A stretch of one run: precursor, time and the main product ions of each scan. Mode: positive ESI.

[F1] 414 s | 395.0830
"84.0462","6";
"103.0546","7";
"113.0182","6";
"139.1182","6";
"149.0229","100";
"150.0325","6";
"164.1115","6";
"171.0426","9";
"171.0500","14";
"187.0438","13";
"189.0574","9";
"200.0436","10";
"207.0623","20";
"220.9491","8";
"221.1274","10";
"221.1480","7";
"223.1010","6";
"224.1376","10";
"238.1032","9";
"265.1078","8";
"276.0835","7";
"278.0851","7";
"296.1827","7";
"297.0343","7";
"309.1455","6";
"313.1161","6";
"316.1738","10";
"334.9546","7"

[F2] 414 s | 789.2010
"207.0614","3";
"368.9680","6";
"427.0100","25";
"427.0330","3";
"428.0182","5";
"484.0461","4";
"485.0550","100";
"486.0414","3";
"486.0554","10";
"487.0545","10";
"595.0633","4";
"669.1168","4";
"723.1569","4";
"740.9979","3";
"771.1996","34";
"772.2170","9";
"773.1850","4";
"789.2051","17"

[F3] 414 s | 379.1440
"82.0680","14";
"100.1122","19";
"149.0216","100";
"149.0286","47";
"150.0101","22";
"151.0166","20";
"152.0022","30";
"152.0321","15";
"152.1103","13";
"179.0246","19";
"180.0295","21";
"182.0135","41";
"189.0056","23";
"197.0583","14";
"197.0696","38";
"198.0348","23";
"207.0676","62";
"207.1035","19";
"210.1560","22";
"213.1995","13";
"234.1246","15";
"269.0652","21";
"279.1446","22";
"280.1443","15";
"281.1281","22";
"309.1060","14";
"333.2285","25";
"362.2564","15"

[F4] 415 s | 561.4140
"119.0064","41";
"133.0380","52";
"139.0904","41";
"159.0748","35";
"187.0806","99";
"209.1174","40";
"277.1711","39";
"301.1098","36";
"336.1803","45";
"347.0856","40";
"365.1113","41";
"375.7957","52";
"378.0254","40";
"398.0549","38";
"403.1439","40";
"419.1989","67";
"422.0211","43";
"429.2439","41";
"432.2877","42";
"447.2031","41";
"464.1682","42";
"480.0485","100";
"480.0662","100";
"499.0929","52";
"503.1953","55";
"511.5963","38";
"524.4153","39";
"545.1916","51"

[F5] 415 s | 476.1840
"144.0087","7";
"167.0105","14";
"179.9999","41";
"181.9982","11";
"185.0812","4";
"189.0045","31";
"189.0123","10";
"197.0499","5";
"208.0315","20";
"210.0268","9";
"212.0081","100";
"217.0369","20";
"236.0612","16";
"238.0591","5";
"240.0395","93";
"243.0512","4";
"245.0721","10";
"268.0700","55";
"269.0396","4";
"269.0691","5";
"283.0869","7";
"287.0459","7";
"296.1009","22";
"299.1188","8";
"324.1325","4";
"343.1079","20";
"405.0008","8";
"423.0095","11"

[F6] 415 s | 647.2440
"225.0411","15";
"297.1064","13";
"299.1182","26";
"343.0972","29";
"343.1086","94";
"353.1013","10";
"393.1246","10";
"395.1047","28";
"403.1218","14";
"403.1336","20";
"421.0821","10";
"429.1123","15";
"451.1632","17";
"453.1407","14";
"455.1252","13";
"457.1052","12";
"469.1777","10";
"481.1027","38";
"482.1164","11";
"487.1820","11";
"511.1829","10";
"513.1635","100";
"514.1744","32";
"525.2398","15";
"527.1816","14";
"529.1882","15";
"555.1769","14";
"587.2416","10"

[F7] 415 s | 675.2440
"255.0223","3";
"349.1235","100";
"350.1291","10";
"371.1103","4"

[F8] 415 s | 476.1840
"129.0189","8";
"167.0097","12";
"180.0010","42";
"181.9964","9";
"185.0828","5";
"189.0038","25";
"195.0393","6";
"197.0487","6";
"208.0296","24";
"210.0282","7";
"212.0078","100";
"217.0362","18";
"225.0439","10";
"230.9836","8";
"236.0626","20";
"238.0590","6";
"240.0390","96";
"245.0689","14";
"268.0701","57";
"283.0854","6";
"287.0418","7";
"296.1011","18";
"299.1167","5";
"343.1056","13";
"404.9987","6";
"423.0151","5";
"461.0631","5";
"473.1325","4"

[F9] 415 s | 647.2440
"283.0910","17";
"297.1037","14";
"299.1177","18";
"343.1063","75";
"344.1100","10";
"395.1035","17";
"397.0921","9";
"403.1315","33";
"425.1859","10";
"429.1104","16";
"439.0932","11";
"453.1436","15";
"455.1233","9";
"457.1030","9";
"465.1878","21";
"469.1732","9";
"481.0925","32";
"481.1060","57";
"495.1547","13";
"496.1758","11";
"513.1685","100";
"514.1735","20";
"525.2393","17";
"529.2079","12";
"531.1744","16";
"555.1757","11";
"587.2351","12";
"629.2449","12"

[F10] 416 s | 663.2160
"133.0881","23";
"157.0527","32";
"187.0183","20";
"207.0648","95";
"265.1143","71";
"266.1144","21";
"275.1807","25";
"297.0866","28";
"314.0815","22";
"315.0851","93";
"359.0782","49";
"376.0841","19";
"383.1497","19";
"419.1005","32";
"419.1244","21";
"433.1493","34";
"439.2370","24";
"443.1151","22";
"449.6768","23";
"469.0822","100";
"473.0736","65";
"473.1050","20";
"484.1521","21";
"497.0808","98";
"529.1326","26";
"530.1375","30";
"571.1484","57";
"580.9543","28"

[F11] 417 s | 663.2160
"122.1066","19";
"149.0188","20";
"149.0289","20";
"194.0585","31";
"202.0415","24";
"203.0775","29";
"207.0665","100";
"237.0762","21";
"237.0970","17";
"238.0881","27";
"265.0960","26";
"265.1128","23";
"266.1180","23";
"297.0818","19";
"313.0911","17";
"315.0871","31";
"363.1057","23";
"413.1315","27";
"421.1436","21";
"469.0923","17";
"471.0894","21";
"497.0862","25";
"511.1328","27";
"543.1591","34";
"556.2388","20";
"614.9370","31";
"628.3573","30";
"646.2341","29"

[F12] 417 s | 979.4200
"668.6349","4";
"675.2572","100";
"676.2480","13";
"676.2682","21";
"730.3094","3";
"765.2194","3";
"920.4888","3"

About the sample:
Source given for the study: cover crops
Preparation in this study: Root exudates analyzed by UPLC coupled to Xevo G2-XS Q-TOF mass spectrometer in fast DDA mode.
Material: root exudate
Project: CoverCrop RootExudates LCMS/MS DDA
Tags: cover crops
